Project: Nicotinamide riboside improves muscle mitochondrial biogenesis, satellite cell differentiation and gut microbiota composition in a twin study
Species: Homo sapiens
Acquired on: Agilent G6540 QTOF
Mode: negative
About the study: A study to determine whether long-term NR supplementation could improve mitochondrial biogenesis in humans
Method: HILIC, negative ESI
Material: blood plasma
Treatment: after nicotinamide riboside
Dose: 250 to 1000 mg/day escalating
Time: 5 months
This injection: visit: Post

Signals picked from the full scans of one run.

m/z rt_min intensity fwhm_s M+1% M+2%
252.995 0.45 1.7e3 4 - -
677.006 0.45 1.6e3 10 - -
593.478 0.46 2.9e4 2 36 -
591.463 0.46 1.1e4 2 - -
341.000 0.46 3.4e3 6 - -
259.000 0.46 3.3e3 4 - -
400.995 0.46 3.1e3 23 - -
390.999 0.46 2.9e3 10 - -
336.993 0.46 2.8e3 9 - -
356.996 0.46 2.7e3 19 - -
527.000 0.46 2.6e3 10 - -
500.994 0.46 2.5e3 14 - -
373.000 0.46 2.4e3 6 - -
286.993 0.46 2.3e3 7 - -
406.996 0.46 2.3e3 9 - -
394.989 0.46 2.3e3 31 - -
573.000 0.46 2.2e3 37 - -
530.998 0.46 2.2e3 26 - -
402.995 0.46 2.2e3 10 - -
597.000 0.46 2.1e3 7 - -
554.998 0.46 2.1e3 29 - -
404.999 0.46 2.1e3 8 - -
396.996 0.46 2.0e3 4 - -
582.998 0.46 2.0e3 24 - -
322.992 0.46 2.0e3 6 - -
595.000 0.46 2.0e3 22 - -
513.001 0.46 1.9e3 7 - -
625.004 0.46 1.9e3 13 - -
627.001 0.46 1.9e3 28 - -
663.002 0.46 1.9e3 32 - -
560.999 0.46 1.9e3 21 - -
312.992 0.46 1.9e3 12 - -
538.997 0.46 1.9e3 37 - -
320.996 0.46 1.9e3 9 - -
428.994 0.46 1.8e3 46 - -
795.002 0.46 1.8e3 23 - -
587.001 0.46 1.8e3 42 - -
751.007 0.46 1.8e3 22 - -
298.996 0.46 1.7e3 13 - -
697.002 0.46 1.7e3 23 - -
410.995 0.46 1.7e3 23 - -
364.994 0.46 1.7e3 21 - -
222.998 0.46 1.7e3 5 - -
731.002 0.46 1.7e3 9 - -
244.988 0.47 3.7e3 9 - -
226.994 0.47 3.2e3 5 - -
264.992 0.47 3.0e3 71 - -
294.986 0.47 3.0e3 28 - -
318.991 0.47 2.5e3 13 - -
452.997 0.47 2.4e3 28 - -
203.002 0.47 2.4e3 4 - -
130.993 0.47 2.3e3 5 - -
465.002 0.47 2.3e3 10 - -
498.998 0.47 2.3e3 11 - -
322.994 0.47 2.3e3 32 - -
422.999 0.47 2.3e3 32 - -
476.993 0.47 2.2e3 18 - -
563.000 0.47 2.2e3 21 - -
378.997 0.47 2.2e3 21 - -
306.997 0.47 2.2e3 9 - -
548.999 0.47 2.2e3 10 - -
338.996 0.47 2.1e3 23 - -
444.990 0.47 2.1e3 37 - -
480.998 0.47 2.0e3 16 - -
478.996 0.47 2.0e3 31 - -
332.997 0.47 2.0e3 11 - -
631.001 0.47 2.0e3 32 - -
380.995 0.47 2.0e3 9 - -
514.998 0.47 2.0e3 43 - -
438.996 0.47 2.0e3 26 - -
426.990 0.47 2.0e3 15 - -
650.999 0.47 1.9e3 23 - -
280.987 0.47 1.9e3 13 - -
544.997 0.47 1.8e3 26 - -
643.002 0.47 1.8e3 30 - -
474.996 0.47 1.8e3 36 - -
641.000 0.47 1.7e3 26 - -
593.002 0.47 1.7e3 21 - -
665.001 0.47 1.7e3 16 - -
713.002 0.47 1.7e3 45 - -
613.003 0.47 1.7e3 12 - -
669.004 0.47 1.7e3 32 - -
290.997 0.47 1.7e3 7 - -
677.001 0.47 1.7e3 28 - -
789.002 0.47 1.7e3 21 - -
653.000 0.47 1.7e3 13 - -
629.006 0.47 1.7e3 12 - -
330.993 0.47 1.7e3 13 - -
795.007 0.47 1.6e3 8 - -
695.002 0.47 1.6e3 62 - -
256.994 0.47 1.6e3 5 - -
654.999 0.47 1.6e3 40 - -
719.005 0.47 1.6e3 24 - -
671.006 0.47 1.6e3 8 - -
707.002 0.47 1.6e3 27 - -
293.176 0.48 3.9e3 4 - -
268.987 0.48 2.4e3 29 - -
605.001 0.48 2.1e3 23 - -
534.998 0.48 1.9e3 36 - -
442.994 0.48 1.9e3 15 - -
533.000 0.48 1.9e3 7 - -
645.000 0.48 1.8e3 9 - -
769.007 0.48 1.8e3 11 - -
699.000 0.48 1.6e3 36 - -
342.990 0.49 1.9e3 32 - -
502.998 0.49 1.7e3 12 - -
213.023 0.51 6.3e3 2 - -
187.007 0.54 6.9e4 2 9 -
419.058 0.54 5.6e3 2 - -
172.992 0.55 1.6e4 2 - -
367.159 0.58 4.0e4 2 23 -
229.860 0.58 2.5e3 3 - -
978.983 0.58 2.4e3 2 - -
57.976 0.58 2.3e3 2 - -
369.171 0.59 7.3e3 3 - -
397.205 0.60 1.1e4 2 - -
180.879 0.60 4.1e3 6 - -
212.003 0.63 1.9e4 2 - -
178.880 0.63 6.9e3 6 - -
500.996 0.65 1.9e3 20 - -
456.998 0.65 1.8e3 18 - -
553.002 0.65 1.8e3 6 - -
398.998 0.65 1.7e3 18 - -
505.003 0.65 1.7e3 4 - -
604.998 0.65 1.6e3 20 - -
850.559 0.66 1.7e4 2 56 -
854.591 0.66 1.3e4 2 44 -
852.573 0.66 1.2e4 2 45 -
620.998 0.66 2.0e3 40 - -
332.999 0.66 2.0e3 7 - -
414.995 0.66 2.0e3 15 - -
430.996 0.66 1.9e3 57 - -
464.995 0.66 1.8e3 23 - -
612.999 0.66 1.8e3 28 - -
292.988 0.66 1.6e3 13 - -
826.560 0.67 3.2e4 2 48 -
824.546 0.67 5.5e3 2 - -
599.000 0.67 2.1e3 26 - -
366.995 0.67 2.1e3 13 - -
318.987 0.67 2.0e3 14 - -
426.988 0.67 1.9e3 15 - -
396.993 0.67 1.8e3 50 - -
373.001 0.67 1.8e3 8 - -
556.999 0.67 1.8e3 39 - -
412.993 0.67 1.8e3 23 - -
581.002 0.67 1.6e3 16 - -
828.573 0.68 1.7e4 3 51 -
830.590 0.68 1.4e4 2 48 25
505.000 0.68 2.4e3 45 - -
468.993 0.68 2.1e3 23 - -
426.993 0.68 1.9e3 22 - -
274.993 0.68 1.8e3 38 - -
380.998 0.68 1.7e3 15 - -
502.995 0.68 1.7e3 15 - -
494.991 0.68 1.6e3 10 - -
802.561 0.69 6.0e4 2 45 -
800.545 0.69 4.1e3 2 42 -
258.997 0.69 2.1e3 18 - -
518.996 0.69 2.1e3 23 - -
776.546 0.70 3.3e3 2 - -
458.991 0.70 2.0e3 24 - -
750.541 0.71 2.1e3 2 - -
870.548 0.71 1.7e3 9 - -
568.999 0.71 1.6e3 13 - -
766.535 0.72 2.2e3 2 - -
600.995 0.72 1.7e3 15 - -
178.880 0.73 2.9e3 6 - -
608.999 0.73 1.7e3 25 - -
360.991 0.73 1.6e3 10 - -
386.991 0.75 1.6e3 13 - -
103.040 0.77 5.5e3 2 - -
117.056 0.79 5.1e3 3 - -
346.995 0.86 1.7e3 54 - -
129.056 0.92 3.0e4 4 8 -
294.989 0.94 2.0e3 10 - -
815.551 0.95 1.8e3 2 50 -
764.554 0.98 1.0e4 4 46 15
762.539 0.98 5.1e3 3 - -
61.988 0.98 2.1e3 2 - -
736.524 0.99 2.7e3 3 56 -
747.565 1.02 4.7e3 7 50 -
745.550 1.02 2.2e3 7 51 -
456.994 1.02 2.0e3 57 - -
605.000 1.02 1.6e3 31 - -
129.055 1.03 6.8e3 3 - -
276.993 1.03 4.8e3 7 - -
719.534 1.03 4.0e3 4 58 -
244.988 1.03 3.6e3 6 - -
286.991 1.03 2.4e3 4 - -
130.993 1.03 2.3e3 5 - -
394.990 1.03 2.3e3 10 - -
280.987 1.03 2.3e3 23 - -
356.993 1.03 2.3e3 20 - -
466.997 1.03 2.1e3 10 - -
302.992 1.03 2.1e3 5 - -
566.998 1.03 2.1e3 34 32 78
418.992 1.03 2.0e3 13 - -
316.993 1.03 2.0e3 9 - -
476.993 1.03 2.0e3 17 - -
631.004 1.03 1.9e3 4 - -
